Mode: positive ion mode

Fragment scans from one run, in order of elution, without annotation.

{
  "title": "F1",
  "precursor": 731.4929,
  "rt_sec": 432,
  "peakList": [[731.4921, 1000], [205.0169, 26], [89.0582, 24], [133.0871, 22], [728.4467, 21], [729.4587, 19], [728.9417, 18], [649.4052, 17], [729.3524, 14], [283.2608, 13], [512.3061, 13], [713.5420, 12], [309.2784, 12], [327.1681, 12], [285.2773, 11], [449.2378, 11], [310.2825, 11], [728.5067, 10], [401.2362, 10], [729.4080, 10], [337.0922, 10], [183.2111, 9], [329.3066, 9], [335.1642, 9], [266.2646, 9], [727.2372, 8], [728.5677, 8], [249.0406, 8]]
}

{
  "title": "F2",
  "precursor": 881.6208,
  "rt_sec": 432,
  "peakList": [[881.6182, 1000], [879.5520, 28], [877.5493, 28], [309.2843, 19], [878.5482, 16], [177.1201, 12], [310.2870, 11], [133.0848, 9], [89.0581, 8], [878.6748, 7], [501.3045, 7], [877.6556, 7], [233.0659, 7], [353.2044, 6], [581.7865, 6], [597.8283, 6], [878.4854, 5], [649.3813, 5], [297.2788, 5], [508.9397, 5], [571.2647, 5], [316.9913, 5], [851.4798, 5]]
}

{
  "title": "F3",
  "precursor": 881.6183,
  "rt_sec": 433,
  "peakList": [[881.6179, 1000], [878.5596, 34], [877.5526, 31], [309.2786, 25], [877.6650, 22], [878.6685, 21], [879.5643, 16], [177.1108, 11], [310.2802, 8], [201.1149, 6], [265.1545, 6], [293.0674, 6], [89.0585, 6], [819.5583, 6], [117.0921, 6], [277.1291, 5], [877.3979, 5], [183.2058, 5], [489.9043, 5]]
}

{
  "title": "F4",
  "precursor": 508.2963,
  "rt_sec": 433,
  "peakList": [[508.2985, 1000], [283.2624, 477], [85.0979, 170], [99.1165, 150], [160.9923, 107], [483.2682, 103], [505.3560, 98], [109.1014, 95], [183.2139, 95], [506.3169, 95], [177.1059, 94], [138.0338, 85], [89.0575, 84], [179.1261, 84], [178.9953, 73], [487.1287, 72], [147.0354, 69], [205.0073, 69], [182.0629, 66], [83.0841, 65], [113.1368, 65], [216.9231, 65], [117.0623, 63], [133.0894, 62], [249.0426, 62], [488.3395, 62], [137.0926, 59], [284.2629, 57]]
}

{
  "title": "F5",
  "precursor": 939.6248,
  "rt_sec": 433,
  "peakList": [[939.6249, 1000], [935.6750, 28], [936.6708, 18], [283.2646, 18], [936.5963, 15], [937.6476, 15], [284.2685, 14], [937.0833, 7], [937.5441, 6], [935.5738, 6], [683.3895, 6]]
}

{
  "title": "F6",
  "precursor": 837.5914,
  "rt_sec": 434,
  "peakList": [[837.5917, 1000], [835.5667, 24], [833.5298, 21], [835.5262, 19], [309.2799, 18], [834.5306, 17], [215.1283, 15], [297.2772, 13], [85.1016, 8], [651.5405, 7], [833.6380, 6], [527.2260, 6], [835.0044, 6], [249.0448, 6], [712.4252, 6], [781.5483, 5], [834.0197, 5], [543.1940, 5], [836.0031, 5]]
}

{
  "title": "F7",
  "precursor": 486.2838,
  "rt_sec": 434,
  "peakList": [[486.2859, 1000], [283.2625, 470], [89.0584, 242], [483.3734, 202], [133.0848, 197], [182.0620, 162], [204.0750, 148], [205.0152, 130], [484.3865, 129], [461.2707, 128], [226.0882, 125], [284.2697, 107], [483.3024, 103], [337.0867, 95], [484.3023, 95], [138.0290, 94], [123.1141, 82], [177.1156, 73], [85.0999, 72], [156.1050, 71], [109.0999, 68], [293.0718, 67], [484.2260, 67], [470.3785, 62], [103.0774, 61], [125.0572, 61], [211.0810, 58], [304.0915, 57]]
}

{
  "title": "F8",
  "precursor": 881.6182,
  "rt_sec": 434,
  "peakList": [[881.6176, 1000], [877.5514, 22], [879.6102, 15], [879.5527, 14], [309.2753, 13], [878.6674, 13], [878.5338, 11], [877.6530, 10], [860.6395, 8], [305.0888, 7], [879.8956, 6], [716.9311, 6], [878.0292, 6], [879.0117, 6], [878.5905, 6], [283.2625, 5], [851.4744, 5]]
}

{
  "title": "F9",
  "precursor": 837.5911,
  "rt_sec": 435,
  "peakList": [[837.5916, 1000], [835.5634, 27], [835.4987, 17], [833.5327, 17], [834.5110, 14], [283.2680, 12], [205.0145, 11], [309.2795, 11], [833.4816, 10], [249.0465, 8], [651.5440, 8], [833.6400, 7], [652.5379, 7], [834.0436, 7], [834.6570, 7], [293.0698, 7], [199.1342, 6], [283.0679, 6], [653.5165, 6], [834.9888, 6], [545.2536, 5], [775.5067, 5], [310.2828, 5]]
}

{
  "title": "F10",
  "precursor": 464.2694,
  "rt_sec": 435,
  "peakList": [[464.2728, 1000], [283.2661, 208], [284.2671, 141], [205.0144, 86], [249.0469, 74], [239.2403, 64], [327.1566, 62], [449.3763, 60], [127.1460, 59], [345.1550, 59], [182.0608, 58], [160.9896, 55], [179.0014, 53], [337.0928, 53], [205.0751, 53], [95.0839, 50], [138.0326, 50], [85.0996, 50], [147.0375, 50], [204.0156, 50], [250.0418, 48], [121.1023, 46], [89.0569, 45], [99.1172, 45], [425.1430, 45], [216.9209, 44], [113.1348, 41], [144.0744, 39]]
}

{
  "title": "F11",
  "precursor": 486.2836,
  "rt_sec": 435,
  "peakList": [[486.2881, 1000], [283.2664, 423], [89.0579, 396], [483.3802, 363], [484.3785, 212], [483.3025, 209], [293.0674, 203], [174.1152, 192], [138.0306, 173], [133.0833, 165], [484.2983, 146], [266.1353, 137], [309.2827, 137], [205.0161, 129], [468.4039, 124], [85.0997, 118], [180.9957, 113], [437.2284, 113], [204.0114, 110], [191.1350, 107], [160.0455, 104], [177.1118, 104], [160.9886, 102], [161.1181, 99], [235.0967, 99], [306.0746, 99], [373.2265, 99], [478.2960, 99]]
}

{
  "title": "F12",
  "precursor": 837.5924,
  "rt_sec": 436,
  "peakList": [[837.5920, 1000], [835.5061, 25], [834.5278, 20], [835.5581, 20], [833.6406, 14], [309.2785, 13], [833.5626, 12], [833.4980, 12], [834.6461, 9], [215.1260, 8], [184.0705, 8], [651.5397, 8], [835.0607, 7], [133.0868, 6], [243.2147, 6], [177.1153, 6], [644.3448, 5], [835.9657, 5]]
}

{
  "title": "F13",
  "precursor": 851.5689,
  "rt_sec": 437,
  "peakList": [[851.5729, 1000], [848.5480, 37], [849.5786, 23], [283.2608, 20], [89.0604, 16], [847.6240, 15], [595.3282, 15], [284.2701, 14], [309.2808, 14], [849.5052, 13], [811.4892, 12], [849.0176, 10], [847.5333, 9], [160.0458, 9], [205.0189, 8], [848.9582, 7], [831.5834, 7], [832.9252, 7], [850.0662, 7], [178.1157, 6], [251.0394, 6], [847.9956, 6], [251.1840, 6], [337.2384, 6], [719.4428, 6], [239.1662, 6], [260.0036, 6], [415.2420, 6]]
}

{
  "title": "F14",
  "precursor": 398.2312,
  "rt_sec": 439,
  "peakList": [[398.2310, 1000], [283.2641, 372], [147.0362, 202], [205.0114, 191], [239.2373, 143], [204.0765, 112], [160.0464, 111], [95.0843, 108], [293.0700, 107], [366.9984, 101], [182.0584, 91], [249.0443, 86], [81.0683, 84], [337.0973, 77], [85.1006, 69], [138.0361, 66], [248.0336, 62], [284.2656, 62], [381.1284, 60], [346.9909, 59], [116.9602, 58], [279.1166, 58], [204.0073, 53], [248.1001, 53], [356.9916, 52], [251.0369, 51], [223.0215, 49], [96.0880, 48]]
}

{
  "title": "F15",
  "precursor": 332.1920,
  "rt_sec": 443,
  "peakList": [[332.1940, 1000], [283.2632, 399], [205.0151, 313], [249.0434, 308], [293.0688, 254], [81.0693, 246], [213.0757, 226], [178.9982, 201], [239.2394, 167], [284.2649, 156], [147.0360, 145], [85.1000, 140], [160.9899, 123], [116.9617, 107], [294.0710, 100], [95.0833, 92], [182.0570, 87], [207.0155, 84], [206.0177, 81], [83.0859, 73], [123.1119, 69], [250.0432, 69], [160.0435, 67], [231.0292, 65], [217.0953, 61], [247.0545, 61], [309.9124, 61], [214.0723, 56]]
}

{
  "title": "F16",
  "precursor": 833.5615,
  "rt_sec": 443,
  "peakList": [[833.5604, 1000], [310.2801, 23], [551.3056, 19], [309.2744, 17], [830.6156, 13], [831.5103, 10], [829.6136, 10], [831.5543, 8], [283.2632, 7], [133.0846, 6], [830.4553, 6], [177.1126, 5], [830.5220, 5]]
}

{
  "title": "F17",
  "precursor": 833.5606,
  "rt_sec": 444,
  "peakList": [[833.5600, 1000], [575.3234, 31], [309.2801, 20], [310.2828, 17], [831.5125, 12], [576.3326, 10], [829.6150, 10], [89.0580, 8], [831.5593, 8], [577.3145, 8], [311.2875, 8], [337.0968, 7], [830.5737, 7], [651.5305, 6], [293.0645, 5]]
}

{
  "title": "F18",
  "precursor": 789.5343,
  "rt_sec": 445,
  "peakList": [[789.5347, 1000], [310.2819, 17], [531.3044, 14], [785.5835, 11], [309.2775, 9], [507.2766, 9], [249.0395, 8], [786.5823, 6]]
}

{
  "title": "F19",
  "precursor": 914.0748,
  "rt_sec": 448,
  "peakList": [[914.0724, 1000], [311.2926, 234], [911.5954, 141], [911.0936, 131], [912.0962, 71], [910.6197, 50], [312.2982, 44], [133.0853, 27], [909.6148, 19], [177.1120, 14], [771.4378, 12], [204.0713, 11], [903.0858, 11], [249.0419, 10], [89.0586, 10], [283.2625, 9], [309.2748, 8], [182.0560, 8], [205.0118, 8], [147.0342, 8], [902.5887, 8]]
}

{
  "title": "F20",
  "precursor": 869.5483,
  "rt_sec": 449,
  "peakList": [[869.5449, 1000], [311.2939, 297], [867.5676, 219], [867.0652, 146], [133.0850, 45], [312.2974, 44], [865.5836, 38], [89.0602, 37], [865.6130, 35], [866.6049, 28], [866.5560, 20], [204.0721, 19], [177.1123, 16], [138.0296, 15], [182.0587, 12], [205.0190, 10], [249.0455, 10], [595.3306, 10], [867.6637, 9]]
}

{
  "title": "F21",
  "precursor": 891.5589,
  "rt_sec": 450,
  "peakList": [[891.5597, 1000], [311.2959, 268], [889.5804, 183], [889.0818, 119], [312.2984, 89], [888.5782, 54], [133.0856, 44], [887.5700, 35], [887.6464, 34], [858.5452, 34], [182.0587, 29], [864.5130, 23], [864.9969, 23], [205.0172, 21], [859.0433, 19], [89.0553, 16], [888.6507, 15], [377.2104, 14], [166.0866, 13], [595.3831, 13], [881.5399, 13], [199.1300, 12], [606.3444, 12], [882.0711, 12], [310.2819, 12], [177.0914, 11], [270.1078, 11], [322.2377, 11]]
}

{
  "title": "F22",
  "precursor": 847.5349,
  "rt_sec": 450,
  "peakList": [[847.5333, 1000], [311.2941, 321], [845.5557, 150], [845.0520, 93], [312.2979, 58], [133.0862, 32], [89.0586, 21], [144.0775, 16], [177.1115, 15], [844.5323, 14], [221.1375, 11], [705.3936, 11], [182.0607, 11], [843.5223, 11], [265.1636, 10], [836.5374, 10]]
}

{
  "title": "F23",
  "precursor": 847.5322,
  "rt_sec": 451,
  "peakList": [[847.5317, 1000], [311.2945, 274], [845.5508, 173], [845.0554, 146], [312.2988, 75], [844.5354, 33], [133.0864, 27], [815.0285, 20], [89.0587, 20], [182.0590, 16], [204.0714, 16], [844.6233, 16], [166.0879, 14], [843.5894, 14], [138.0336, 13], [177.1086, 13], [293.0638, 13], [814.5250, 11], [377.2134, 11], [249.0431, 10], [337.0976, 9], [309.2822, 9]]
}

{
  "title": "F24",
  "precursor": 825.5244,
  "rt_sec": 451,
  "peakList": [[825.5193, 1000], [311.2934, 309], [823.5427, 174], [823.0427, 156], [312.2972, 87], [821.5589, 44], [822.5678, 43], [133.0849, 26], [177.1094, 21], [221.1374, 18], [309.2766, 16], [138.0303, 15], [89.0595, 15], [144.0770, 13], [814.5279, 12], [683.3828, 12], [204.0727, 12], [815.0341, 11], [283.2668, 9], [205.0149, 9]]
}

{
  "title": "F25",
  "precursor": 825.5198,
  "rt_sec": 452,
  "peakList": [[825.5182, 1000], [311.2946, 340], [823.5439, 157], [823.0419, 156], [821.5625, 93], [822.5679, 93], [312.2983, 45], [177.1130, 40], [89.0592, 35], [133.0848, 30], [182.0581, 25], [309.2797, 20], [822.4862, 19], [793.0144, 17], [814.5231, 17], [792.5059, 16], [160.0442, 15], [277.0991, 14], [793.4988, 14], [249.0432, 13], [293.0692, 13], [443.3747, 13], [815.0283, 12], [204.0734, 12], [199.1315, 12], [814.5746, 12], [815.5391, 11]]
}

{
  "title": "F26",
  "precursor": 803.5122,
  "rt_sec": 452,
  "peakList": [[803.5061, 1000], [311.2948, 341], [801.5291, 150], [801.0286, 141], [312.2971, 57], [89.0588, 31], [133.0864, 22], [177.1134, 21], [800.4984, 19], [204.0701, 13], [792.5256, 13], [313.3021, 12], [221.1311, 10]]
}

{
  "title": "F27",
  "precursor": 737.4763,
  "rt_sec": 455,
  "peakList": [[737.4669, 1000], [311.2952, 323], [734.9863, 159], [735.4921, 123], [312.2971, 78], [133.0853, 42], [177.1120, 40], [733.5132, 33], [89.0577, 28], [734.5193, 28], [734.4570, 21], [726.4740, 20], [726.9783, 16], [199.1272, 13], [221.1380, 13], [243.1498, 13], [182.0577, 12], [204.0702, 11], [265.1655, 11]]
}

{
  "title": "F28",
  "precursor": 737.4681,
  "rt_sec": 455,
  "peakList": [[737.4654, 1000], [311.2948, 198], [735.4910, 167], [734.9881, 159], [312.2987, 41], [734.5169, 33], [133.0856, 25], [734.4586, 24], [177.1122, 24], [733.5212, 20], [726.4749, 19], [309.2772, 14], [221.1387, 13], [89.0606, 12], [249.0408, 9], [726.9697, 7], [265.1632, 7], [243.1543, 7], [199.1242, 6]]
}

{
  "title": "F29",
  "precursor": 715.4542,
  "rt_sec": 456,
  "peakList": [[715.4537, 1000], [311.2956, 213], [712.9743, 187], [713.4766, 127], [312.2984, 57], [89.0584, 30], [133.0848, 25], [177.1129, 24], [704.4666, 22], [221.1387, 16], [712.4445, 15], [704.9586, 13], [309.2790, 9], [313.3008, 8], [711.9380, 8], [210.1159, 7], [265.1621, 7], [199.1252, 7], [205.0132, 7]]
}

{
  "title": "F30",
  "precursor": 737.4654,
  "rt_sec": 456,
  "peakList": [[737.4670, 1000], [311.2957, 298], [734.9885, 169], [735.4932, 161], [734.5104, 145], [733.5106, 140], [312.2990, 49], [726.9777, 25], [726.4718, 23], [177.1115, 21], [309.2777, 19], [133.0862, 17], [89.0588, 15], [243.1251, 13], [265.1645, 13], [249.0402, 13], [147.0993, 13], [293.0668, 10], [205.0126, 10], [298.1625, 9]]
}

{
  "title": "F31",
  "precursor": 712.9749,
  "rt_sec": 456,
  "peakList": [[311.2949, 1000], [712.9722, 615], [312.2980, 264], [133.0842, 105], [704.9563, 95], [704.4677, 86], [709.9140, 83], [709.4223, 75], [144.0760, 65], [89.0572, 62], [710.4156, 61], [221.1362, 59], [297.2754, 54], [711.4247, 52], [199.1285, 51], [309.2795, 50], [705.4630, 42], [313.3035, 38], [710.9724, 38], [710.4960, 37], [177.1159, 35], [249.0487, 34], [701.9899, 32]]
}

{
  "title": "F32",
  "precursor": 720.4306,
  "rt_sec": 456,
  "peakList": [[716.4572, 1000], [716.9576, 941], [720.4335, 776], [311.2952, 768], [717.4651, 322], [312.2982, 303], [182.0597, 195], [718.4677, 147], [160.0449, 144], [249.0416, 138], [309.2763, 130], [204.0703, 115], [205.0156, 107], [717.9637, 100], [293.0700, 76], [381.1173, 76], [147.0403, 64], [313.2971, 59], [283.2615, 54], [235.0878, 53], [270.1144, 52], [248.0261, 50], [601.2510, 49], [715.9703, 49], [89.0595, 42], [646.2754, 41], [715.9056, 41], [717.9144, 40]]
}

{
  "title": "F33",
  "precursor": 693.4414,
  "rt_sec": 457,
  "peakList": [[693.4400, 1000], [311.2944, 233], [690.9608, 142], [691.4662, 134], [690.4855, 45], [312.2975, 42], [133.0850, 25], [177.1117, 24], [682.4423, 22], [682.9480, 19], [89.0587, 16], [221.1377, 15], [689.5088, 11], [689.4811, 11], [309.2777, 9], [313.3036, 9], [232.1291, 8], [243.1519, 8], [689.9307, 7]]
}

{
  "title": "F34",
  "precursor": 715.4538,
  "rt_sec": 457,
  "peakList": [[715.4525, 1000], [311.2938, 208], [712.9749, 122], [713.4727, 118], [312.2970, 62], [177.1123, 23], [309.2812, 22], [133.0830, 17], [313.2955, 16], [712.4423, 15], [712.5370, 14], [704.9678, 13], [138.0322, 13], [160.0457, 13], [704.4692, 13], [89.0577, 12], [711.9443, 12], [713.5457, 12], [298.2833, 10], [182.0583, 10], [297.2795, 10], [188.1044, 9], [682.4558, 9], [232.1301, 8], [166.0912, 8], [387.2692, 8], [711.5430, 8], [425.1465, 8]]
}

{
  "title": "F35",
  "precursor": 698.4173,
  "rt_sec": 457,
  "peakList": [[698.4166, 1000], [694.9456, 933], [311.2945, 828], [694.4434, 787], [695.4452, 459], [249.0409, 181], [695.9410, 157], [182.0604, 156], [204.0687, 153], [312.2971, 151], [160.0470, 145], [696.4561, 128], [226.0841, 126], [138.0322, 121], [89.0599, 100], [309.2755, 98], [235.0879, 88], [205.0155, 82], [83.0835, 66], [693.9351, 65], [183.0599, 53], [293.0670, 53], [147.0376, 51], [133.0853, 47], [271.2667, 47], [283.2604, 45], [160.9888, 45], [199.1291, 45]]
}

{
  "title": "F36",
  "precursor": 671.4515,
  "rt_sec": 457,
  "peakList": [[311.2952, 1000], [668.9424, 187], [312.2992, 179], [669.4467, 142], [133.0845, 139], [89.0585, 97], [177.1123, 56], [668.4127, 54], [221.1374, 44], [309.2754, 39], [667.9099, 39], [313.2993, 33], [249.0454, 32]]
}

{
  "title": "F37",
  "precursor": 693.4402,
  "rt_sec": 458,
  "peakList": [[693.4394, 1000], [311.2951, 252], [690.4859, 125], [690.9606, 123], [691.4641, 113], [312.2980, 53], [689.4928, 36], [133.0851, 27], [690.4279, 22], [89.0583, 20], [309.2773, 13], [682.4477, 12], [177.1119, 12], [188.1012, 10], [144.0754, 9], [689.9420, 8]]
}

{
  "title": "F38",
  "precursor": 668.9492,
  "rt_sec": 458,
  "peakList": [[311.2943, 1000], [668.9479, 572], [312.2987, 336], [667.4174, 137], [133.0847, 136], [297.2822, 121], [660.4393, 111], [89.0577, 94], [660.9387, 80], [177.1162, 66], [666.4674, 55], [666.3948, 54], [309.2821, 53], [199.1214, 44], [313.3001, 43], [309.1880, 42], [666.0822, 40], [298.2830, 37], [658.3799, 36], [665.4272, 35], [155.0984, 34], [665.9059, 34], [310.2835, 31], [254.1516, 31]]
}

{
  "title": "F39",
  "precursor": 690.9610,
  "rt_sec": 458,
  "peakList": [[311.2946, 1000], [690.9594, 585], [312.2992, 188], [687.9048, 148], [688.4973, 145], [687.3969, 134], [687.5054, 132], [309.2790, 124], [665.8815, 112], [89.0577, 109], [688.4147, 97], [682.9597, 79], [688.9039, 76], [660.4380, 70], [199.1355, 64], [665.3895, 64], [666.3821, 61], [144.0745, 59], [313.3000, 54], [682.4623, 54], [249.0427, 53], [661.4332, 52], [660.9467, 51], [173.1198, 47], [643.3688, 47], [189.1151, 45], [283.2648, 43], [551.2950, 42]]
}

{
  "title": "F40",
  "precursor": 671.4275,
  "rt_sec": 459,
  "peakList": [[671.4265, 1000], [311.2942, 171], [668.9507, 139], [669.4484, 123], [312.2964, 33], [668.4163, 28], [89.0588, 25], [133.0843, 18], [660.9340, 16], [660.4295, 16], [221.1390, 13], [177.1115, 12], [309.2835, 8], [638.4160, 8], [343.2480, 7], [661.4458, 7], [204.0679, 7], [199.1271, 6], [254.1367, 6], [188.1043, 6], [298.1723, 6], [144.0752, 6], [638.9210, 5]]
}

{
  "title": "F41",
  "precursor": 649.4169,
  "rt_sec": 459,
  "peakList": [[649.4135, 1000], [311.2944, 281], [646.9357, 104], [646.4599, 85], [647.4434, 84], [312.2996, 65], [646.4078, 32], [133.0844, 30], [638.4221, 27], [89.0583, 26], [638.9166, 21], [645.4586, 19], [309.2802, 18], [177.1094, 16], [645.8924, 11], [210.1145, 11], [243.1523, 11], [87.0433, 11], [182.0557, 10], [175.0969, 10], [313.2930, 9], [221.1404, 9], [117.0895, 8]]
}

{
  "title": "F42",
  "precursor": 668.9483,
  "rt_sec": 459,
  "peakList": [[311.2942, 1000], [668.9493, 368], [312.2974, 221], [665.8844, 153], [133.0855, 98], [309.2803, 91], [89.0583, 88], [667.4153, 85], [666.3840, 85], [660.4343, 81], [660.9374, 77], [297.2787, 69], [643.3641, 66], [221.1333, 59], [184.0728, 55], [666.8967, 54], [643.8623, 51], [276.1534, 51], [249.0449, 50], [658.4672, 49], [665.3777, 48], [177.1134, 41], [313.2999, 41], [144.0784, 39], [283.2571, 39], [657.3563, 39], [666.4814, 39], [205.0117, 36]]
}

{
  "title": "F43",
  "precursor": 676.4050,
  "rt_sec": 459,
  "peakList": [[676.4102, 1000], [311.2944, 925], [672.9291, 916], [673.4270, 399], [672.4281, 357], [674.4417, 234], [312.2999, 223], [160.0462, 211], [138.0322, 193], [249.0424, 193], [204.0709, 145], [309.2805, 134], [283.2682, 128], [147.0376, 127], [182.0586, 121], [89.0584, 120], [381.1242, 115], [205.0116, 114], [649.9123, 99], [671.9257, 96], [674.4980, 92], [673.9179, 90], [117.0677, 89], [177.1086, 83], [468.3453, 83], [662.4838, 82], [97.0640, 81], [337.0921, 79]]
}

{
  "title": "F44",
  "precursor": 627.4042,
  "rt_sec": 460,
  "peakList": [[627.4017, 1000], [311.2948, 279], [624.9203, 64], [312.2977, 52], [625.4201, 50], [133.0842, 43], [624.0318, 43], [177.1119, 36], [221.1384, 27], [89.0582, 17], [616.4023, 16], [616.9129, 16], [624.3979, 13], [265.1656, 10], [243.1538, 10], [138.0311, 10], [309.2763, 10], [439.3629, 9], [625.8976, 9], [313.3008, 8]]
}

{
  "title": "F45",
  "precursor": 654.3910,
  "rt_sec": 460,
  "peakList": [[654.3918, 1000], [650.9200, 391], [311.2940, 355], [651.4180, 278], [650.4167, 205], [312.2964, 122], [283.2638, 91], [652.4127, 91], [182.0584, 89], [309.2833, 82], [85.0988, 80], [89.0583, 78], [649.9138, 68], [204.0709, 64], [651.4757, 64], [645.2739, 59], [199.1299, 55], [205.0183, 52], [206.0187, 52], [652.5076, 52], [147.0389, 50], [651.9221, 44], [249.0432, 43], [160.0494, 43], [133.0860, 40], [271.2609, 38], [285.2791, 38], [277.0760, 35]]
}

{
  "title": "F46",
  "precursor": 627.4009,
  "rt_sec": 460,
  "peakList": [[627.4003, 1000], [311.2944, 162], [624.9194, 89], [625.4271, 65], [312.2974, 47], [624.0400, 26], [616.4124, 26], [177.1120, 23], [133.0867, 23], [624.3906, 19], [616.9056, 15], [89.0595, 14], [623.8825, 13], [309.2772, 10], [221.1396, 9], [182.0589, 9], [232.1283, 8], [625.0300, 8], [199.1256, 7], [617.4175, 7], [283.2637, 6], [254.1441, 6], [160.0438, 6], [439.3527, 6], [343.2440, 6], [175.0947, 5], [313.2964, 5]]
}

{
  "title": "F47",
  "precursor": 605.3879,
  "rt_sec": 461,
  "peakList": [[605.3882, 1000], [311.2944, 208], [602.4272, 76], [312.2986, 51], [603.4186, 50], [602.9086, 36], [594.3957, 27], [133.0849, 22], [602.3782, 20], [89.0573, 19], [594.9022, 18], [601.4322, 17], [177.1107, 15], [313.2992, 13], [309.2762, 12], [232.1283, 11], [595.4012, 10], [188.1049, 9], [221.1402, 8], [601.8808, 8], [182.0561, 8], [205.0162, 8], [199.1256, 7], [243.1544, 7]]
}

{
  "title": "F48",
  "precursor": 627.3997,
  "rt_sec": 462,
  "peakList": [[627.4000, 1000], [311.2925, 226], [312.2997, 79], [624.9218, 60], [624.0349, 48], [625.4203, 41], [623.8957, 35], [624.3937, 35], [232.1292, 25], [89.0588, 24], [616.4061, 23], [283.2647, 22], [625.3486, 21], [309.2770, 18], [624.3489, 15], [254.1497, 15], [83.0871, 15], [589.3434, 14], [111.0815, 13], [177.1115, 13], [344.2478, 13], [625.0272, 13], [133.0896, 12], [199.1335, 12], [613.3395, 12], [123.1158, 11], [623.0352, 11]]
}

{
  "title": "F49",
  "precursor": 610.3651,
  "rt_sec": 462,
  "peakList": [[610.3676, 1000], [311.2943, 639], [606.8922, 613], [607.3973, 245], [182.0581, 217], [312.2991, 173], [283.2638, 146], [89.0570, 131], [160.0451, 124], [204.0713, 117], [608.3945, 116], [249.0386, 115], [147.0373, 108], [133.0869, 98], [606.3905, 82], [138.0336, 80], [608.8606, 74], [162.0441, 69], [183.2121, 65], [85.0992, 64], [97.1006, 62], [309.2830, 61], [425.1483, 61], [595.4794, 56], [601.2488, 55], [147.1057, 54], [160.9881, 50], [144.0733, 48]]
}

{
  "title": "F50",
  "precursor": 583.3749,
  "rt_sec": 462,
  "peakList": [[583.3744, 1000], [311.2946, 248], [312.2975, 63], [581.4003, 36], [580.8957, 32], [133.0865, 29], [177.1139, 27], [572.3835, 21], [89.0595, 21], [572.8846, 18], [581.3659, 15], [580.3684, 15], [573.3882, 13], [232.1326, 9], [265.1621, 9], [199.1245, 8], [267.2699, 8], [221.1417, 8]]
}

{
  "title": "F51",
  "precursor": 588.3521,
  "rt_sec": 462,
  "peakList": [[588.3513, 1000], [311.2941, 404], [584.8782, 233], [182.0594, 120], [312.2972, 111], [585.3848, 90], [160.0443, 69], [309.2712, 69], [138.0295, 65], [204.0704, 57], [205.0153, 57], [249.0396, 55], [147.0344, 49], [381.1200, 48], [337.0950, 48], [199.1311, 47], [586.3839, 40], [133.0842, 40], [293.0682, 36], [585.8831, 36], [586.4168, 33], [411.3563, 30], [310.2907, 30], [557.2158, 29], [116.9634, 29], [235.0851, 24], [577.6290, 24], [584.3794, 24]]
}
